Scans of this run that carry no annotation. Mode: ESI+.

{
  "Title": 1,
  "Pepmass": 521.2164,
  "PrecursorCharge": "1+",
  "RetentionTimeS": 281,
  "mz": [504.1775, 503.3776, 502.4188, 485.2466, 461.1544, 423.1472, 347.2591, 279.1923, 264.2390, 207.2177],
  "int": [23, 100, 81, 25, 22, 14, 85, 26, 14, 9]
}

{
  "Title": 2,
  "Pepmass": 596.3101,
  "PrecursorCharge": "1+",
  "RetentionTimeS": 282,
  "mz": [579.3741, 578.5946, 577.4517, 533.2411, 510.7678, 509.1897, 499.1110, 495.2096, 371.2607, 327.2927],
  "int": [14, 40, 12, 26, 13, 100, 17, 56, 16, 16]
}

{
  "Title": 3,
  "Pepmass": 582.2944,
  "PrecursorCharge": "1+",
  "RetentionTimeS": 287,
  "mz": [564.2854, 509.1533, 497.2257, 495.1290, 462.1824],
  "int": [7, 10, 4, 100, 9]
}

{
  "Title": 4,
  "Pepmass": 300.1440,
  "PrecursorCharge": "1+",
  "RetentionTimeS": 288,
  "mz": [283.0338, 282.1940, 268.1812, 264.0677, 258.8452, 245.0690, 240.1955, 190.1599, 156.0111, 152.9719],
  "int": [95, 100, 19, 25, 14, 12, 13, 11, 11, 11]
}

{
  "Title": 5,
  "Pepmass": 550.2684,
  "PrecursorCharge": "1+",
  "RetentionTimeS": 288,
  "mz": [461.2659, 366.0899, 360.8238, 332.7467, 273.3121, 227.0641, 164.9295, 95.9728, 95.0844],
  "int": [62, 64, 59, 61, 72, 100, 61, 60, 79]
}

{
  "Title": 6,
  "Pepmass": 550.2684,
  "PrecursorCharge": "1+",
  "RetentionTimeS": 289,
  "mz": [533.2733, 532.3545, 531.6564, 515.3948, 514.3922, 490.5656, 487.0413, 463.1265, 451.7206, 393.3457],
  "int": [64, 100, 83, 25, 48, 37, 36, 31, 27, 26]
}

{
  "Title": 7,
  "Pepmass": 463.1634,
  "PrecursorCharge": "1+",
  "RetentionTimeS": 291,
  "mz": [445.2733, 407.0827, 351.0128, 275.0020, 253.1698],
  "int": [9, 100, 9, 16, 4]
}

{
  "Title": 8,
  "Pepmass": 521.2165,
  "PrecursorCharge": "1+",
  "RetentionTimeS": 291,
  "mz": [503.3668, 502.4371, 485.3782, 467.3949, 463.1492, 365.2480, 347.1981, 329.1254, 279.1562, 264.1132],
  "int": [73, 26, 15, 17, 7, 8, 100, 10, 24, 9]
}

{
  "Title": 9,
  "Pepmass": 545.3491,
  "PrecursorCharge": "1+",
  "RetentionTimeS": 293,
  "mz": [527.3466, 526.6015, 513.2653, 509.2881, 501.1681, 487.0830, 485.1130, 457.0359, 423.4292, 391.3485],
  "int": [100, 27, 15, 16, 25, 27, 49, 15, 30, 16]
}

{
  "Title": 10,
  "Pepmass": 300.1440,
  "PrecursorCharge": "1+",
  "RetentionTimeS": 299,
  "mz": [283.1303, 282.1960, 265.1536, 256.1793, 243.9991, 240.1618, 210.0139, 205.1632, 168.0360, 164.9328],
  "int": [100, 98, 15, 31, 21, 21, 10, 14, 23, 11]
}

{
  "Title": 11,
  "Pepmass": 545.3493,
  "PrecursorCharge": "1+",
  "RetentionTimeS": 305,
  "mz": [536.3667, 528.2998, 527.2704, 513.4526, 501.4117, 487.3071, 485.1213, 447.1559, 430.9872, 423.2789],
  "int": [16, 17, 100, 11, 11, 11, 53, 20, 14, 17]
}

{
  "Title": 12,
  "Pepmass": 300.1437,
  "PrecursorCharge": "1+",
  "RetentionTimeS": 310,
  "mz": [284.1255, 283.3026, 282.3282, 281.7246, 265.1659, 243.2802, 240.1437, 237.0416, 212.1276, 93.0568],
  "int": [28, 100, 94, 31, 45, 15, 33, 16, 19, 14]
}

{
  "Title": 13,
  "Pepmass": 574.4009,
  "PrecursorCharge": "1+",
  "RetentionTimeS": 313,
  "mz": [565.9832, 565.1926, 557.3525, 556.3911, 555.5862, 516.2916, 514.2021, 477.2466, 476.3720, 439.1207],
  "int": [55, 73, 82, 100, 71, 25, 42, 21, 29, 22]
}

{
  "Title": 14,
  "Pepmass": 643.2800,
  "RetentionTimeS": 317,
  "mz": [625.2454, 463.1688, 383.2350, 282.9857],
  "int": [12, 10, 7, 100]
}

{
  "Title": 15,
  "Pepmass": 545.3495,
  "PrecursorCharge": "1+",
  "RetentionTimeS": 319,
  "mz": [536.2137, 527.4819, 526.7468, 513.4521, 487.1380, 485.1261, 461.0773, 419.1598, 341.2812, 184.0929],
  "int": [43, 100, 35, 30, 18, 23, 21, 61, 22, 21]
}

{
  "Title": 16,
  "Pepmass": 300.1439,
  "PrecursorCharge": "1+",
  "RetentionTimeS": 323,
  "mz": [283.1523, 282.2311, 268.1314, 254.0276, 241.0362, 240.1284, 236.8002, 212.1358, 197.0591, 195.1299],
  "int": [100, 65, 14, 16, 19, 18, 10, 18, 10, 10]
}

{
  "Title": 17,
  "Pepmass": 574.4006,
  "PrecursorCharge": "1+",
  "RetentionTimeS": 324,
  "mz": [533.0634, 493.7394, 469.0748, 431.0390, 306.0510, 272.8353, 259.0246, 184.0730, 161.8794, 104.1062],
  "int": [74, 45, 31, 33, 29, 26, 28, 100, 28, 36]
}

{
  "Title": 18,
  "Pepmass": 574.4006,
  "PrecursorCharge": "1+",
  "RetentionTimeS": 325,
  "mz": [557.2119, 556.3564, 555.4482, 541.3739, 539.3594, 538.3993, 517.3779, 516.1723, 489.2771, 477.1374],
  "int": [100, 58, 16, 13, 8, 18, 10, 14, 10, 10]
}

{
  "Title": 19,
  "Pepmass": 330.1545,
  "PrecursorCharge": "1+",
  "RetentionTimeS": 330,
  "mz": [313.2806, 312.3617, 311.3240, 295.2798, 272.1705, 268.2585, 258.1061, 207.0804, 186.1401, 145.1371],
  "int": [30, 17, 12, 8, 12, 40, 6, 100, 17, 6]
}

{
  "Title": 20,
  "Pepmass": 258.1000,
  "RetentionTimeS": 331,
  "mz": [241.0850, 240.1205, 235.0195, 223.1385, 222.1201, 217.0276, 212.2672, 201.9619, 198.1518, 98.8989],
  "int": [100, 37, 5, 10, 9, 7, 9, 5, 11, 9]
}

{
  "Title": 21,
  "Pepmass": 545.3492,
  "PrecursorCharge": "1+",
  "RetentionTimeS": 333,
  "mz": [528.3215, 527.3941, 526.6454, 509.3268, 489.0026, 487.2513, 485.0944, 482.5338, 415.2566, 329.1243],
  "int": [18, 100, 15, 22, 7, 13, 14, 9, 7, 7]
}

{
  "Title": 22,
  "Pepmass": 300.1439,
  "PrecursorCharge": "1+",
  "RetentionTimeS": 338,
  "mz": [283.0558, 282.1875, 265.1844, 257.1561, 242.0524, 240.1006, 227.0227, 207.2464, 160.0856, 99.0927],
  "int": [100, 66, 20, 16, 15, 25, 11, 7, 9, 10]
}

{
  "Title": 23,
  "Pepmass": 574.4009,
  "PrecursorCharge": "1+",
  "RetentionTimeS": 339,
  "mz": [557.2941, 556.4114, 555.5769, 542.3506, 538.6397, 537.9352, 517.1429, 515.1667, 489.4530, 487.3459],
  "int": [91, 100, 59, 20, 20, 25, 21, 25, 18, 25]
}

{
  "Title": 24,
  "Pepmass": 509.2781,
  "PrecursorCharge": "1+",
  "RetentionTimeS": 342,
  "mz": [492.2141, 491.2303, 454.2298, 453.1970, 449.2675, 410.9485, 395.2930, 339.2936],
  "int": [6, 45, 16, 100, 10, 5, 5, 8]
}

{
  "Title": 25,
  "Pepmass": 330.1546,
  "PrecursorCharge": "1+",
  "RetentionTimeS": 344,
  "mz": [313.1160, 312.3701, 311.7153, 272.2645, 269.1316, 268.2018, 258.1615, 256.1292, 207.0428, 186.0322],
  "int": [44, 31, 14, 10, 22, 65, 9, 7, 100, 21]
}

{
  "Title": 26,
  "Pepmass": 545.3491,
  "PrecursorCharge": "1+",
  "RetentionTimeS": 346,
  "mz": [528.3528, 527.2914, 526.2833, 355.1704, 341.2658, 339.1000, 237.1853, 185.8877, 184.9796, 184.0397],
  "int": [7, 100, 30, 7, 6, 7, 6, 31, 23, 30]
}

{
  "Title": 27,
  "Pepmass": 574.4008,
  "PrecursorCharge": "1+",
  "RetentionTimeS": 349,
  "mz": [557.3980, 556.4008, 555.4802, 541.4945, 524.6888, 516.2814, 511.2747, 487.3100, 452.4750, 451.3761],
  "int": [70, 100, 37, 15, 10, 10, 12, 23, 10, 14]
}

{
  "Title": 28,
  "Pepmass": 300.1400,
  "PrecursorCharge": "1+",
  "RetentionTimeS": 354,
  "mz": [283.1856, 282.2443, 266.1722, 264.1294, 257.3136, 240.1093, 168.1971, 142.9718, 114.0313, 98.0038],
  "int": [100, 73, 16, 7, 10, 9, 8, 8, 13, 6]
}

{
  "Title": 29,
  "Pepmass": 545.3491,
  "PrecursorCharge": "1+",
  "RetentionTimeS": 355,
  "mz": [536.2870, 527.3539, 526.2540, 486.0376, 484.2408, 483.2153, 447.1238, 400.4493, 240.9366, 183.9356],
  "int": [11, 96, 100, 17, 36, 84, 16, 11, 11, 14]
}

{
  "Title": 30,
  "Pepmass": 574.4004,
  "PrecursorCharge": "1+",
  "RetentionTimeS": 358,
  "mz": [557.3712, 556.4414, 555.2486, 539.3246, 538.1545, 488.3186, 487.3826, 431.2657, 425.9844, 265.1247],
  "int": [19, 57, 42, 25, 38, 52, 100, 37, 21, 29]
}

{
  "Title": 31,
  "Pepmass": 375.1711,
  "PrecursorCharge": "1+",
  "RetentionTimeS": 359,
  "mz": [375.1720, 319.1091, 263.0467],
  "int": [65, 100, 45]
}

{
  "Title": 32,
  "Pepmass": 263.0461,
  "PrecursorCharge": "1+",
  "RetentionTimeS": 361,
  "mz": [245.1689, 217.2006, 207.0602, 203.1607, 184.1304, 179.2204, 165.0194, 151.0879, 121.0806, 97.1119],
  "int": [100, 11, 7, 5, 6, 9, 5, 9, 9, 7]
}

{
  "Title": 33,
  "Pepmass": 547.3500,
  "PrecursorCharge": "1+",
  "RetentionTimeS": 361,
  "mz": [538.4101, 530.3120, 529.2917, 528.5464, 515.3022, 511.1729, 505.1354, 488.1792, 487.1455, 284.7809],
  "int": [8, 66, 78, 13, 10, 26, 8, 23, 100, 9]
}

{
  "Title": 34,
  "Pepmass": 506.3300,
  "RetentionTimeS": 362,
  "mz": [489.3032, 433.2407, 432.2379, 377.1785, 376.1755, 375.1735, 184.0732, 146.9810],
  "int": [74, 100, 23, 50, 37, 5, 32, 5]
}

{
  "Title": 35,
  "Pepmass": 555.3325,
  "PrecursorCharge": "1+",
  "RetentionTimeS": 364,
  "mz": [546.5905, 538.2737, 537.3300, 536.6801, 519.3936, 495.2217, 470.0858, 457.2526, 425.2508, 313.2729],
  "int": [8, 24, 100, 13, 12, 10, 8, 9, 9, 18]
}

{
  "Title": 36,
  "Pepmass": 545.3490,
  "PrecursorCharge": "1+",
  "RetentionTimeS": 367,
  "mz": [528.3676, 527.4641, 513.2816, 506.2148, 487.5811, 486.9776, 484.1933, 457.3006, 415.2184, 413.1178],
  "int": [29, 100, 31, 24, 37, 30, 72, 22, 33, 22]
}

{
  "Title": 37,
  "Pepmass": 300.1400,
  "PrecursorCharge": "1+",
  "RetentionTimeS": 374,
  "mz": [283.2420, 282.2069, 270.1815, 264.2737, 256.1331, 254.2534, 246.1265, 245.2874, 240.0428, 225.9114],
  "int": [100, 75, 13, 45, 32, 31, 12, 16, 17, 11]
}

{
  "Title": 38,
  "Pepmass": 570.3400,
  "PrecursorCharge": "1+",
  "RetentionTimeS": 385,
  "mz": [553.3344, 552.2936, 551.3065, 227.2152, 186.0141, 184.9884, 183.9977],
  "int": [24, 100, 62, 6, 14, 35, 95]
}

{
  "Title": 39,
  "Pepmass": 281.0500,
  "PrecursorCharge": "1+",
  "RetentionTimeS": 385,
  "mz": [264.3111, 263.2589, 245.2558, 235.2951, 224.0062, 223.2493, 221.1552, 207.1626, 151.0118, 137.1558],
  "int": [11, 100, 20, 9, 5, 6, 9, 28, 7, 6]
}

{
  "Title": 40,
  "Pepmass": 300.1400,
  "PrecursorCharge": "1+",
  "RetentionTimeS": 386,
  "mz": [284.0920, 283.0426, 282.2090, 264.1937, 258.1316, 240.1711, 226.2191, 199.0295, 159.0890, 124.1300],
  "int": [43, 37, 100, 25, 27, 16, 22, 16, 13, 17]
}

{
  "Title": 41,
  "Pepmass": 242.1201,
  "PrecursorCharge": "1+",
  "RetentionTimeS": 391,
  "mz": [225.1686, 224.1849, 210.1952, 207.0258, 200.1299, 197.1933, 196.0687, 183.1481, 182.1682, 102.1310],
  "int": [72, 100, 13, 17, 14, 12, 12, 15, 45, 12]
}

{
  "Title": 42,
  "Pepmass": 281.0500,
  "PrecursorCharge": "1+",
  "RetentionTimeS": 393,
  "mz": [265.0493, 263.2631, 234.8984, 221.1837, 207.0813, 206.0659, 204.7838, 155.1855, 150.1642, 123.1082],
  "int": [27, 100, 8, 9, 34, 21, 9, 10, 9, 17]
}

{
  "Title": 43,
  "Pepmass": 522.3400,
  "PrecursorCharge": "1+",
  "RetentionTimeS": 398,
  "mz": [186.0775, 185.0768, 184.0731, 104.1067],
  "int": [29, 41, 100, 4]
}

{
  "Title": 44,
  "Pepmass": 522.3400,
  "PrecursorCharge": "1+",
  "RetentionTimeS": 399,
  "mz": [504.2875, 503.3438, 186.0029, 184.9966, 184.0101],
  "int": [100, 19, 22, 36, 81]
}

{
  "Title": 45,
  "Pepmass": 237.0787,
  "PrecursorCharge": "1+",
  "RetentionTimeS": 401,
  "mz": [219.1479, 209.1701, 195.1702, 191.1511, 179.1205, 177.1219, 171.1275, 161.1654, 159.1362, 104.0710],
  "int": [72, 6, 6, 5, 14, 12, 6, 4, 6, 100]
}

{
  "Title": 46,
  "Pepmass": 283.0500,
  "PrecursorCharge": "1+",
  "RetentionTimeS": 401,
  "mz": [269.2312, 267.0946, 265.2646, 237.2563, 227.1233, 209.1320, 195.1906, 133.0381, 129.0353, 123.0785],
  "int": [11, 22, 100, 18, 12, 14, 10, 15, 14, 18]
}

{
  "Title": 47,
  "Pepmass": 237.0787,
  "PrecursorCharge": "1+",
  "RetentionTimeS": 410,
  "mz": [219.0642, 218.0754, 205.1029, 201.0454, 191.1126, 175.0525, 168.9791, 123.0526, 105.1000, 104.0541],
  "int": [100, 8, 11, 12, 21, 7, 14, 14, 8, 36]
}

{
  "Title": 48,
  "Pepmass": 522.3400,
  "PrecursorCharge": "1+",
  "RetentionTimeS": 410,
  "mz": [522.3457, 504.3346, 186.0776, 185.0769, 184.0732, 105.1100, 104.1068],
  "int": [31, 12, 29, 39, 100, 14, 43]
}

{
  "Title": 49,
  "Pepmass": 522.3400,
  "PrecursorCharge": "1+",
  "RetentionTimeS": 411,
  "mz": [504.3232, 503.3801, 186.0622, 185.0536, 184.0329],
  "int": [100, 27, 5, 9, 23]
}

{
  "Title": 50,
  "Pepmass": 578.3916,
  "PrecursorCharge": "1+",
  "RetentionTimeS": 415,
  "mz": [560.4006, 559.4648, 520.2675, 279.2758],
  "int": [21, 18, 100, 4]
}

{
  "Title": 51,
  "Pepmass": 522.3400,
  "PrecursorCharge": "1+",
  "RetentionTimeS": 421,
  "mz": [504.3457, 486.4383, 461.1844, 186.0007, 185.0203, 184.0315],
  "int": [100, 4, 87, 5, 7, 17]
}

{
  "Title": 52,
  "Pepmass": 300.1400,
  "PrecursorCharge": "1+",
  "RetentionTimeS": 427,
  "mz": [283.1682, 282.2436, 277.1160, 268.2362, 255.0930, 244.9376, 240.0497, 170.0938, 168.1870, 153.1854],
  "int": [81, 100, 22, 79, 41, 27, 21, 18, 28, 23]
}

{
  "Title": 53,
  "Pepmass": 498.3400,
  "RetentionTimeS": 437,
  "mz": [498.3449, 480.3359, 186.0775, 185.0768, 184.0731, 104.1068],
  "int": [10, 4, 33, 42, 100, 5]
}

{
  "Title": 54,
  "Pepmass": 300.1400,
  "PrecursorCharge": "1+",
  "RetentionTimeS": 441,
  "mz": [283.9919, 283.2087, 282.1250, 271.9115, 245.1068, 239.9485, 209.2658, 168.2012, 160.8327, 113.0825],
  "int": [34, 100, 92, 21, 26, 37, 12, 26, 14, 12]
}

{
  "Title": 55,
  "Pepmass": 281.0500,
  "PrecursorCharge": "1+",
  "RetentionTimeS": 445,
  "mz": [263.1853, 245.0971, 221.1694, 207.1375, 206.0959, 205.2359, 197.2010, 193.1720, 155.1068, 149.0329],
  "int": [100, 12, 11, 39, 13, 7, 8, 8, 8, 10]
}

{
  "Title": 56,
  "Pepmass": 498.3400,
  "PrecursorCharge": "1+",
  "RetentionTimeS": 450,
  "mz": [498.3452, 480.3351, 186.0775, 185.0768, 184.0732, 105.1101, 104.1068],
  "int": [24, 9, 22, 36, 100, 13, 38]
}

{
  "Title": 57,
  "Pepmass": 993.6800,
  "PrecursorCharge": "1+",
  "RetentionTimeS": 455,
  "mz": [498.3452, 497.3429, 496.3399, 480.3348, 479.3326, 478.3297, 185.0769, 184.0732, 105.1101, 104.1068],
  "int": [44, 67, 46, 6, 12, 7, 19, 100, 10, 61]
}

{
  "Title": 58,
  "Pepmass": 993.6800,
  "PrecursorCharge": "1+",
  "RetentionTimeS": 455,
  "mz": [601.3408, 600.3691, 599.3380, 511.2722, 498.2491, 497.2559, 496.2339, 480.2560, 479.2889, 478.2617],
  "int": [26, 29, 16, 8, 60, 100, 67, 9, 17, 12]
}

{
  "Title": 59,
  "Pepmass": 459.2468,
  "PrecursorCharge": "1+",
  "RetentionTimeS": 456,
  "mz": [459.2432, 442.4983, 441.4175, 415.2093, 403.3054, 335.2640, 314.2335, 313.3357, 301.1609, 146.9167],
  "int": [100, 2, 8, 13, 4, 5, 2, 41, 2, 37]
}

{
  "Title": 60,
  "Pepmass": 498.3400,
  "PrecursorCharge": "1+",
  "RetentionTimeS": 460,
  "mz": [498.3454, 480.3342, 186.0777, 185.0768, 184.0731, 105.1100, 104.1067],
  "int": [35, 11, 34, 41, 100, 15, 46]
}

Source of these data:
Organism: Homo sapiens
Acquired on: LTQ Velos ETD
Run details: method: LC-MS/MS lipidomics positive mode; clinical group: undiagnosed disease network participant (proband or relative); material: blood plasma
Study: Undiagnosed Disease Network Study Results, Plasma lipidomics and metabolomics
